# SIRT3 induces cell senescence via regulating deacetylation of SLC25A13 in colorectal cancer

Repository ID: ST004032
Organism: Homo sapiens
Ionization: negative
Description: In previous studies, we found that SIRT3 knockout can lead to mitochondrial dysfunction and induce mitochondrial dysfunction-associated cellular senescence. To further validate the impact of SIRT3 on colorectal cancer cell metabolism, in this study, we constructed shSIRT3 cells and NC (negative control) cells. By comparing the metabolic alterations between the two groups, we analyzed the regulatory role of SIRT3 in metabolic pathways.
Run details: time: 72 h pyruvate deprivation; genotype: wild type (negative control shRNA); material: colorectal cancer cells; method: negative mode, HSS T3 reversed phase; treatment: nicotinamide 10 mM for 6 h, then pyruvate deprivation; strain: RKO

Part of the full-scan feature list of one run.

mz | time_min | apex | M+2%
244.9902 | 1.38 | 4.0e5 | -
442.0023 | 1.38 | 2.9e5 | -
467.0689 | 1.38 | 2.8e5 | -
227.9354 | 1.38 | 2.7e5 | -
227.8930 | 1.38 | 2.0e5 | -
132.9636 | 1.38 | 1.9e5 | -
440.0963 | 1.38 | 1.9e5 | -
237.8963 | 1.38 | 1.6e5 | -
429.0563 | 1.40 | 8.9e5 | -
273.8260 | 1.40 | 5.3e5 | -
118.9967 | 1.40 | 4.8e5 | -
275.8228 | 1.40 | 4.4e5 | -
112.9789 | 1.40 | 3.8e5 | -
629.1262 | 1.40 | 3.1e5 | -
136.9627 | 1.40 | 2.8e5 | -
118.0279 | 1.40 | 2.4e5 | -
390.0304 | 1.40 | 2.2e5 | -
181.9456 | 1.40 | 2.1e5 | -
109.0389 | 1.40 | 1.7e5 | -
314.0092 | 1.40 | 1.7e5 | -
76.0103 | 1.40 | 1.7e5 | -
248.0763 | 1.40 | 1.6e5 | -
185.0552 | 1.40 | 1.5e5 | -
135.0293 | 1.41 | 3.3e5 | -
381.9990 | 1.41 | 2.2e5 | -
170.8691 | 1.41 | 2.1e5 | -
241.8907 | 1.41 | 1.5e5 | -
226.9770 | 1.43 | 1.1e6 | -
245.0265 | 1.43 | 7.7e5 | -
269.0744 | 1.43 | 5.5e5 | -
119.9451 | 1.43 | 5.3e5 | -
215.0083 | 1.43 | 3.5e5 | -
214.0318 | 1.43 | 3.0e5 | -
257.0056 | 1.43 | 2.8e5 | -
193.0338 | 1.43 | 2.7e5 | -
121.9422 | 1.43 | 2.4e5 | -
275.9564 | 1.43 | 2.2e5 | -
163.0231 | 1.43 | 2.1e5 | -
518.0831 | 1.43 | 2.0e5 | -
243.9435 | 1.43 | 1.5e5 | -
